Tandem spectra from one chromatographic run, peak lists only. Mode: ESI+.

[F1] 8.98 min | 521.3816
BEGIN PEAKS
127.1117/30
128.0385/5
155.1456/14
184.0756/6
195.1426/5
327.2530/55
328.2075/10
328.2457/10
349.2370/23
350.2341/6
355.2815/100
356.2857/21
377.1612/6
377.2636/51
378.2749/15
501.3604/5
502.4528/6
521.3859/98
END PEAKS

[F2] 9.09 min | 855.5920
BEGIN PEAKS
146.9777/9
158.9708/6
199.0191/71
200.0282/18
200.9511/10
216.9210/10
217.0315/30
226.9458/8
378.9182/6
544.2874/5
679.4493/9
679.5648/100
680.4733/8
680.5472/39
681.5685/15
784.6114/5
853.5715/6
855.5828/41
END PEAKS

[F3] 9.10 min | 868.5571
BEGIN PEAKS
146.9821/100
184.0718/9
200.9527/16
216.9228/16
226.9351/11
605.5378/17
606.5345/11
625.5316/9
627.5242/40
628.5416/23
749.5081/12
751.5237/55
752.5111/15
810.5096/29
810.5976/94
811.6006/51
812.5999/15
868.5610/12
END PEAKS

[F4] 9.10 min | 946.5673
BEGIN PEAKS
146.9814/75
605.5387/10
606.5654/11
627.5414/56
628.4753/11
628.5290/29
749.4991/12
751.4008/12
751.5232/69
752.5157/44
753.5660/10
808.5637/18
810.5956/100
811.6049/55
812.6004/15
877.5728/39
878.5558/25
879.5905/11
END PEAKS

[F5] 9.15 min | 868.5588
BEGIN PEAKS
146.9813/100
200.9535/8
216.9173/12
605.5324/14
606.5421/10
627.5244/23
628.5395/15
749.4949/8
751.5278/42
752.5344/36
808.4958/10
808.5434/12
809.5897/9
810.4318/9
810.6026/84
811.5916/42
812.5951/22
868.5494/8
END PEAKS

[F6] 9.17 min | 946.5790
BEGIN PEAKS
146.9804/85
158.9642/11
200.9493/11
226.9497/21
605.5487/35
627.5397/60
628.5253/17
751.4521/16
751.5280/46
752.4919/16
752.5372/23
808.5851/11
810.4902/15
810.5901/100
811.5344/16
811.5895/45
877.5703/17
878.5786/11
END PEAKS

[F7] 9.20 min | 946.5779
BEGIN PEAKS
146.9821/62
200.9494/9
226.9535/18
605.5667/9
627.5342/44
628.5309/24
751.4723/22
751.5249/39
752.5331/33
808.5637/16
809.5883/12
810.4404/11
810.4954/14
810.6005/100
811.6020/53
812.5176/10
812.6177/17
813.5092/9
END PEAKS

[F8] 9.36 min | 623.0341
BEGIN PEAKS
158.9648/21
204.9725/14
216.9213/43
226.9537/78
291.9484/13
333.9487/14
337.1743/15
351.9742/12
353.9645/15
354.9294/18
413.9725/23
415.9680/31
455.9901/29
475.9866/25
477.9841/49
539.8718/15
540.0029/100
558.0209/32
END PEAKS

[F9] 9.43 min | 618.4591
BEGIN PEAKS
216.9163/3
254.9264/3
290.9323/3
331.9528/3
335.2603/3
393.9750/3
415.9678/3
475.9711/3
476.0022/7
477.9976/6
539.9218/3
540.0054/12
558.0150/6
560.3817/5
560.5021/100
560.5870/3
561.5018/29
562.4966/6
END PEAKS

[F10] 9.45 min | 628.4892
BEGIN PEAKS
158.9554/3
164.9255/3
216.9246/3
226.9457/4
242.8424/2
349.1942/3
457.2376/2
558.4472/2
560.3727/7
560.4979/100
560.5810/2
561.5051/52
562.5076/13
569.3734/3
626.4728/3
END PEAKS

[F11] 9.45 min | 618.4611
BEGIN PEAKS
226.9519/7
289.9334/10
329.9663/11
371.9653/9
393.9732/12
413.9857/19
415.9234/13
415.9799/10
455.9886/19
457.9716/11
475.9791/15
477.9895/20
540.0057/70
558.0139/17
560.4941/100
561.5074/30
615.4300/7
616.4771/12
END PEAKS

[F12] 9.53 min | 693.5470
BEGIN PEAKS
160.1217/3
226.9524/2
322.1241/2
347.1474/2
383.3201/2
414.2906/2
438.3316/2
439.3166/15
440.3272/3
441.3369/3
457.3348/3
560.4857/3
655.0015/3
691.4086/3
693.5390/100
END PEAKS

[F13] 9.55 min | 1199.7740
BEGIN PEAKS
362.9414/1
731.3127/1
731.4060/2
810.5802/1
1197.7625/3
1199.7791/100
END PEAKS

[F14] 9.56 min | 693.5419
BEGIN PEAKS
164.9216/11
216.9303/13
226.9367/9
439.3181/17
457.3143/5
561.4197/6
691.5085/8
693.5414/100
END PEAKS

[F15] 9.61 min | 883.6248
BEGIN PEAKS
146.9828/9
181.0055/15
199.0221/51
200.0244/13
216.9231/52
217.0262/25
226.9490/30
336.9184/9
426.3462/13
707.5881/100
708.6021/53
709.6113/19
811.5800/11
879.5790/20
879.6046/25
880.5858/31
881.5756/12
883.6333/76
END PEAKS

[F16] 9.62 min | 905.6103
BEGIN PEAKS
144.9893/4
146.9825/7
147.1171/4
158.9520/9
218.8963/6
226.9114/5
226.9469/13
256.9698/4
305.2351/4
329.2324/5
362.9218/4
400.8327/4
562.4474/4
599.3461/4
623.3679/10
719.4745/4
771.5304/5
905.6136/100
END PEAKS

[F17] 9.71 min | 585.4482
BEGIN PEAKS
175.0590/5
301.2156/11
529.3804/17
529.4261/5
530.2602/5
554.5161/6
583.4449/9
583.5170/5
585.4449/100
END PEAKS

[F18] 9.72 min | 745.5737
BEGIN PEAKS
184.0749/9
185.1008/2
200.9480/3
218.9228/2
226.9433/2
270.9798/4
377.2273/2
419.2578/2
443.2118/2
522.9201/2
745.5717/100
END PEAKS

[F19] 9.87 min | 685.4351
BEGIN PEAKS
685.4355/100
END PEAKS

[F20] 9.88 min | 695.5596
BEGIN PEAKS
158.9645/7
208.9046/3
216.9238/27
217.9149/3
218.9126/6
226.9491/26
227.9556/3
300.0019/3
354.8893/4
373.2359/3
551.3167/5
559.5344/5
563.4359/4
564.4669/3
608.3863/4
631.0210/3
693.4266/3
695.5575/100
END PEAKS

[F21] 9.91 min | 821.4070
BEGIN PEAKS
156.1336/4
157.0839/8
158.1530/5
158.9621/20
184.0771/5
216.9212/18
218.9183/5
226.9515/14
246.0163/3
352.9002/3
615.4901/6
685.2826/3
685.3345/9
685.4316/100
686.3367/4
686.4272/34
687.4437/10
697.4989/3
END PEAKS

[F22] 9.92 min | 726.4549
BEGIN PEAKS
685.4329/100
686.4379/51
687.4381/11
688.4453/2
703.4487/1
726.4588/1
END PEAKS

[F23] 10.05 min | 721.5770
BEGIN PEAKS
174.9995/4
176.0671/5
216.9211/4
226.9489/12
311.0043/3
338.9564/3
362.9249/3
438.3331/6
439.3177/21
440.2301/3
440.3290/6
457.3196/3
588.5192/3
651.5515/6
685.4352/12
719.4752/4
719.5177/3
721.5728/100
END PEAKS

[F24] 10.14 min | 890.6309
BEGIN PEAKS
158.9645/6
216.9248/8
218.8971/4
218.9195/8
226.9491/12
270.9682/4
284.9137/5
362.9230/3
753.5681/7
754.5196/3
754.5928/8
822.4252/5
822.4835/7
822.6458/100
823.6445/53
824.5679/5
824.6676/18
825.6544/4
END PEAKS

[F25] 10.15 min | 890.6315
BEGIN PEAKS
216.9228/6
218.9125/4
226.9530/10
352.9036/3
410.8527/5
753.4943/3
753.5817/22
754.5374/9
754.5839/8
822.3849/3
822.4384/5
822.6391/100
823.5159/3
823.6450/42
824.5439/3
824.6165/6
824.6591/15
844.6341/4
END PEAKS

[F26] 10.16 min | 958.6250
BEGIN PEAKS
146.9804/7
158.9644/22
216.9201/12
218.9171/12
226.9093/9
226.9499/66
352.8994/11
420.8927/9
430.9016/5
753.5778/13
754.5843/6
822.6421/100
823.5184/14
823.6371/24
823.6697/27
824.6469/16
825.5310/8
825.6484/7
END PEAKS

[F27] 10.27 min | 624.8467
BEGIN PEAKS
158.9623/18
200.9552/5
215.9724/4
216.9214/27
218.9226/15
226.8948/8
226.9473/38
285.0053/5
352.9451/4
393.9485/4
411.9761/5
455.9874/4
477.9823/6
539.9966/18
558.0258/9
621.8226/5
622.0282/100
623.0269/17
END PEAKS

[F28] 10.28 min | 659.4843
BEGIN PEAKS
200.9601/3
216.9224/11
218.9206/3
226.9511/4
301.2069/6
323.0585/3
591.3619/11
591.4898/100
592.3163/3
592.3762/4
592.4969/48
593.3966/4
593.5010/13
END PEAKS

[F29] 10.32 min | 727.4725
BEGIN PEAKS
158.9645/10
184.0715/7
218.8745/4
226.9441/11
591.5012/100
592.4996/42
593.5007/10
658.5178/5
658.5768/13
659.5103/7
659.5768/7
685.4279/30
686.4335/18
687.4504/6
724.5691/4
724.6349/4
725.5894/6
727.4666/4
END PEAKS

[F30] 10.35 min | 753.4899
BEGIN PEAKS
121.1019/3
128.1420/3
134.9852/4
158.9690/5
216.9268/4
218.9164/3
226.9457/11
261.0545/3
325.1927/3
352.8967/3
430.8937/3
617.5096/100
618.4021/4
618.5129/55
619.5310/10
684.5741/3
693.4703/3
697.5736/3
END PEAKS

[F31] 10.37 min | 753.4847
BEGIN PEAKS
118.0862/5
132.9855/7
134.9969/5
158.9697/7
216.9278/8
218.9210/6
223.0513/4
226.9498/24
282.9705/4
352.8873/5
561.4745/5
617.5097/100
618.4751/16
618.5167/33
619.3440/5
619.5244/19
684.5837/6
685.5746/5
END PEAKS

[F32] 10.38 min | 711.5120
BEGIN PEAKS
174.9929/3
176.0636/6
216.9154/4
218.9272/7
226.9511/15
262.9667/3
301.2098/5
327.2055/4
438.1830/4
574.0109/3
643.3659/3
643.4009/5
643.5265/100
644.4603/12
644.5384/38
645.4484/4
645.5483/9
END PEAKS

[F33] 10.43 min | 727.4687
BEGIN PEAKS
132.9893/4
158.9490/4
158.9668/4
164.9258/4
184.0704/4
313.2709/10
591.4913/100
592.4984/49
593.4785/8
685.4338/27
686.2961/5
686.4450/12
687.4475/5
723.5837/40
724.4553/6
724.5744/53
725.5007/6
725.5930/45
END PEAKS

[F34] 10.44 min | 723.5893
BEGIN PEAKS
158.9640/4
226.9338/2
312.0388/2
325.0116/2
335.2531/2
591.4221/5
591.4886/17
592.5025/2
685.4318/12
686.4542/2
721.5085/2
721.5563/2
723.5863/100
END PEAKS

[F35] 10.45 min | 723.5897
BEGIN PEAKS
128.9518/1
158.9500/2
226.9493/1
317.0094/1
364.0399/1
441.3242/1
591.3748/2
591.4463/5
591.4951/15
592.4329/2
685.2678/1
685.3802/3
685.4438/4
686.4451/3
721.4994/1
723.5915/100
END PEAKS

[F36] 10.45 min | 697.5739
BEGIN PEAKS
109.1056/3
157.0862/2
226.9564/4
437.1913/2
466.2066/3
695.6123/3
697.5744/100
END PEAKS

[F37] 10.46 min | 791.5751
BEGIN PEAKS
158.9646/9
184.0718/100
185.0800/18
226.9527/14
283.0085/3
442.1259/3
591.4982/5
723.4178/11
723.5892/90
724.4169/4
724.5206/8
724.5879/42
725.6016/14
END PEAKS

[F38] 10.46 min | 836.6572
BEGIN PEAKS
146.9811/6
175.0365/3
184.0716/4
216.9126/3
218.9163/4
226.9521/45
294.9278/3
362.8554/3
362.9249/10
430.9167/15
498.8996/4
697.5790/19
698.5297/8
698.5820/11
699.5792/5
700.5267/3
704.6290/4
836.6586/100
END PEAKS

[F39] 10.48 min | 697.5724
BEGIN PEAKS
158.9598/7
200.9527/7
202.9727/6
206.9030/6
218.9166/9
226.9531/29
312.0432/7
360.2161/7
396.9413/5
426.3148/7
695.5479/8
697.5789/100
END PEAKS

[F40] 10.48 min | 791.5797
BEGIN PEAKS
158.9647/7
161.1325/3
184.0736/100
185.0711/7
216.9268/4
226.9492/11
243.9370/3
723.5884/35
724.4957/4
724.5885/23
725.6025/6
788.6132/3
END PEAKS

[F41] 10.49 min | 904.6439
BEGIN PEAKS
158.9641/13
216.9237/19
218.9241/6
226.9517/74
255.0642/6
362.9190/16
430.9139/11
498.9031/6
566.8613/5
697.5802/8
698.5629/7
729.5886/4
836.4675/5
836.6631/100
837.5464/9
837.6691/58
838.6680/13
839.5099/5
END PEAKS

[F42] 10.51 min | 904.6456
BEGIN PEAKS
113.1312/4
158.9627/18
216.9233/21
226.9491/41
227.9561/3
281.0036/4
294.9423/7
362.9273/22
420.8776/4
430.9127/19
498.8826/4
501.2195/4
514.9221/3
836.6619/100
837.6594/67
838.4745/5
838.6678/21
839.6491/4
END PEAKS

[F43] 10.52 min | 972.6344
BEGIN PEAKS
146.9794/9
158.9550/10
172.9766/6
216.9217/16
226.9250/10
226.9517/55
281.0078/7
294.9288/12
362.9278/20
430.9176/18
566.8837/5
698.5295/5
703.5511/6
836.5220/11
836.6568/100
837.5551/8
837.6591/53
838.6747/9
END PEAKS

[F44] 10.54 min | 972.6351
BEGIN PEAKS
107.9597/6
158.9646/16
190.9344/6
216.9163/16
226.9524/87
270.9637/7
294.9366/11
311.8457/6
362.9238/37
430.9036/24
498.8991/9
566.8900/7
836.6543/100
837.5644/10
837.6597/63
838.4958/6
838.6724/15
839.6494/7
END PEAKS

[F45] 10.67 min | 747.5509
BEGIN PEAKS
135.0072/1
200.9509/2
216.9173/2
226.9376/1
226.9547/1
270.9745/5
679.4410/2
679.5621/34
680.5612/14
681.5738/5
693.3250/3
693.3670/2
694.3642/1
709.2063/5
709.3796/100
710.2630/4
710.3845/32
711.3767/8
END PEAKS

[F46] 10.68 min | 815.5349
BEGIN PEAKS
135.0042/15
146.9767/13
158.9456/8
158.9624/11
171.1049/7
200.9462/8
226.9452/15
264.2658/21
269.9928/6
270.9832/21
294.9358/6
406.9548/6
628.5345/8
679.4416/11
679.5603/100
680.5683/64
681.5646/10
811.5816/10
END PEAKS

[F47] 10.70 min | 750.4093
BEGIN PEAKS
158.9737/3
216.9259/3
226.9484/5
352.8990/3
653.3033/3
679.4392/3
679.5590/11
680.5756/12
681.5397/3
693.3617/5
709.3773/100
710.2094/3
710.2588/5
710.3760/51
711.2230/4
711.3779/49
712.1961/3
712.3785/16
END PEAKS

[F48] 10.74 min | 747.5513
BEGIN PEAKS
135.0060/7
158.9641/11
200.9507/19
216.9231/12
226.9496/26
270.9692/16
336.9104/10
679.4309/8
679.5638/100
680.5141/15
680.5713/53
681.5116/12
681.5784/23
709.1518/7
709.3752/82
710.2465/7
710.3358/18
710.3825/22
END PEAKS

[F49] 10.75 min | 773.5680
BEGIN PEAKS
118.0908/3
158.9637/27
162.0485/3
176.0649/4
184.0701/4
226.9474/64
227.9479/4
228.9553/4
294.9391/8
362.9252/15
430.9148/5
705.4199/7
705.5832/100
706.4016/4
706.4730/6
706.5811/44
707.5848/17
769.6100/3
END PEAKS

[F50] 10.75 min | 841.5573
BEGIN PEAKS
158.9629/22
162.0563/4
184.0733/6
185.1152/4
216.9236/5
226.9511/69
227.9564/6
294.9330/6
312.0399/4
362.9206/16
363.9246/4
430.9106/9
705.3898/4
705.5826/100
706.5803/43
707.5986/12
837.6508/6
838.6770/6
END PEAKS

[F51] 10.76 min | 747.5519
BEGIN PEAKS
135.0036/11
200.9335/11
200.9554/15
216.9291/8
226.9573/15
238.9042/4
270.9762/13
679.4147/5
679.5657/100
680.4676/10
680.5102/15
680.5729/55
681.5486/5
681.5784/6
709.2780/4
709.3925/31
710.3822/8
711.3646/8
END PEAKS

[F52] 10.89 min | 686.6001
BEGIN PEAKS
226.9310/9
255.0786/5
276.9391/6
346.1356/6
350.0283/6
619.5247/37
620.5152/10
683.4286/5
686.6013/100
END PEAKS

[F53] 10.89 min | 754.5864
BEGIN PEAKS
134.9951/4
146.9846/4
158.9638/5
162.0158/4
226.9539/16
265.9628/4
619.4013/6
619.5303/27
620.5524/10
621.5333/6
686.4861/9
686.5997/100
687.5991/40
688.6123/16
689.2877/4
689.6198/5
708.5823/4
711.3858/10
END PEAKS

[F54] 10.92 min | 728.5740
BEGIN PEAKS
158.9497/2
184.0733/2
226.9624/1
270.9734/2
426.3215/3
659.5609/2
660.4664/9
660.5902/100
661.3973/2
661.4719/3
661.5929/44
662.5919/14
663.5956/4
682.5748/3
685.3265/2
685.3775/2
685.4364/5
686.4221/4
END PEAKS

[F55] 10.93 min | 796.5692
BEGIN PEAKS
132.9776/1
158.9684/2
186.9470/1
226.9536/4
352.8860/1
388.9912/2
594.4831/1
645.4954/1
659.4911/1
660.3231/1
660.4362/5
660.5873/100
661.4346/2
661.5944/46
661.8469/1
662.5901/15
663.5367/1
663.5969/5
END PEAKS

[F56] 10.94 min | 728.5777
BEGIN PEAKS
344.2318/1
390.9539/1
660.5884/100
661.4431/2
661.5907/45
662.4630/2
662.5981/15
663.5500/1
663.6088/3
682.5633/2
683.5765/2
685.4374/4
686.4042/1
686.4484/3
END PEAKS

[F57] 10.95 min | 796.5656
BEGIN PEAKS
134.9950/1
158.9664/2
177.0692/1
226.9476/3
371.0648/1
660.5883/100
661.0436/2
661.4050/2
661.5853/40
662.6006/12
663.5480/1
663.5991/3
724.5653/1
725.4896/1
793.5192/1
END PEAKS

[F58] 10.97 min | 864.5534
BEGIN PEAKS
107.9611/4
158.9636/100
205.0590/3
226.9523/94
227.9469/5
238.1518/3
241.0385/3
327.1871/2
365.1407/2
365.1930/3
424.9373/3
475.1638/3
660.5934/34
661.5370/6
661.5856/14
662.5861/5
682.5679/3
732.5444/3
END PEAKS

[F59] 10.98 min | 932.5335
BEGIN PEAKS
158.9642/27
159.9644/2
161.0278/1
180.9797/2
200.9585/4
226.9508/100
227.9594/5
228.9474/1
293.1624/2
294.9358/11
295.1749/2
336.9314/2
656.5914/2
660.5978/11
661.5825/5
661.6169/3
682.5798/2
862.6545/1
END PEAKS

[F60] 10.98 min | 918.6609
BEGIN PEAKS
116.9974/6
158.9621/19
216.9228/14
226.9499/100
257.9714/6
276.9404/6
294.9166/6
362.9360/7
376.9596/6
645.5245/7
660.6023/7
702.6908/6
850.5203/9
850.6627/56
851.5436/7
851.6696/35
852.6822/21
853.7257/9
END PEAKS

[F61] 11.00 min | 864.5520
BEGIN PEAKS
146.9872/5
158.9314/7
158.9613/88
160.9682/4
226.9498/100
236.9909/4
242.9270/4
270.9820/5
320.9679/6
362.9329/5
660.4647/4
660.5867/29
661.4957/4
661.5967/23
662.5976/6
END PEAKS

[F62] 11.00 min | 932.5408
BEGIN PEAKS
158.9622/36
204.0634/2
226.9498/100
227.9551/3
228.9427/2
228.9628/2
271.0932/2
294.9391/11
296.9963/2
362.9243/3
660.4808/3
660.5963/14
661.5876/8
662.5688/3
682.5718/3
749.5255/2
END PEAKS

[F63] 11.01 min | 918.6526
BEGIN PEAKS
158.9668/19
213.0030/8
216.9247/21
226.9487/65
227.9529/8
294.9290/8
373.2238/8
660.5770/9
850.4793/9
850.5532/13
850.6712/100
851.5132/11
851.6216/15
851.6838/72
852.6503/15
852.6920/21
853.6990/13
872.6570/11
END PEAKS

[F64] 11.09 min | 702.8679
BEGIN PEAKS
158.9635/26
162.0507/2
184.0753/2
216.9185/2
218.0719/2
226.9516/100
227.9405/2
227.9680/2
230.0488/2
294.9308/9
295.9455/2
362.9250/12
430.8683/3
430.9098/4
468.0608/2
569.3722/2
631.6146/2
END PEAKS

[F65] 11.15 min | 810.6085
BEGIN PEAKS
109.1012/5
146.9810/100
147.9834/6
164.9985/11
200.9524/17
226.9493/23
265.2668/6
268.9662/10
270.9734/15
336.9222/6
468.2562/5
605.5545/18
606.5535/11
627.5305/43
628.5195/18
751.5253/35
752.4529/7
752.5098/6
END PEAKS

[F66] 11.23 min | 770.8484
BEGIN PEAKS
135.0032/4
158.9640/23
200.9459/3
213.0197/1
216.9189/2
226.9505/100
227.9545/4
228.9490/4
231.0602/1
294.8586/2
294.9367/8
298.0047/3
302.9886/1
362.9216/14
430.9002/4
498.9096/2
567.2180/1
705.5872/2
END PEAKS

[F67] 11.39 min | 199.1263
BEGIN PEAKS
153.0464/20
155.0454/9
159.0619/5
169.0435/7
169.0779/12
181.0822/9
181.1128/100
182.1152/21
183.1039/9
END PEAKS

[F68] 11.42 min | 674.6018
BEGIN PEAKS
107.9689/3
158.9668/5
200.9564/6
226.9477/7
268.9399/4
317.8964/3
469.0706/3
671.6180/11
672.4628/4
672.5708/3
672.6317/4
674.6019/100
END PEAKS

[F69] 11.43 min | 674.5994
BEGIN PEAKS
132.9830/3
134.9973/6
140.0359/2
158.9585/7
197.9838/3
200.9511/7
226.9430/3
265.9645/2
266.0360/2
670.6066/2
671.4330/2
671.6164/15
672.5979/3
672.6205/4
674.6035/100
END PEAKS

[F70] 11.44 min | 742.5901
BEGIN PEAKS
120.9857/2
200.9467/5
226.9470/3
270.9808/4
333.9617/1
336.9240/2
440.3340/3
670.5949/2
671.6057/4
672.6222/3
673.6257/2
674.4739/7
674.6032/100
675.6082/48
676.6146/15
677.5825/3
696.5461/1
696.5968/3
END PEAKS

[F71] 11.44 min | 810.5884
BEGIN PEAKS
135.0010/4
146.9827/21
270.9770/6
605.5382/5
606.5562/4
627.4573/5
627.5330/10
628.5314/6
670.5815/7
670.6205/4
671.5959/6
674.4824/8
674.6013/100
675.6037/45
676.6127/15
751.5294/7
752.5128/5
810.5927/10
END PEAKS

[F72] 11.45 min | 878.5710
BEGIN PEAKS
146.9823/22
158.9633/97
159.9638/4
200.9506/4
226.9506/100
227.9542/5
270.9692/9
605.5548/6
627.5294/15
670.6020/5
674.5983/37
675.5648/5
675.6133/11
676.6165/7
751.5186/11
810.5906/20
811.5258/6
811.5972/7
END PEAKS

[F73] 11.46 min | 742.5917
BEGIN PEAKS
200.9515/3
226.9572/3
270.9805/2
344.2700/2
440.3253/2
670.5983/8
671.5550/4
671.6158/7
672.6133/6
674.4053/3
674.6013/100
675.4445/3
675.6060/45
676.5356/3
676.6089/17
696.5554/3
696.5885/3
697.5532/2
END PEAKS

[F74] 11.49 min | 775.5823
BEGIN PEAKS
132.1073/2
158.9623/3
188.0673/2
226.9457/10
229.0092/2
300.9920/2
359.2650/2
362.9227/3
706.5860/4
706.6417/7
707.2930/3
707.4378/6
707.5938/100
708.3563/2
708.4356/4
708.5995/63
709.6117/11
710.6027/3
END PEAKS

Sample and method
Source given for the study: animalia
Mass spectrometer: maXis
Preparation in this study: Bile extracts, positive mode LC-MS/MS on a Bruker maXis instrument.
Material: bile
Method: positive mode LC-MS/MS, maXis
Data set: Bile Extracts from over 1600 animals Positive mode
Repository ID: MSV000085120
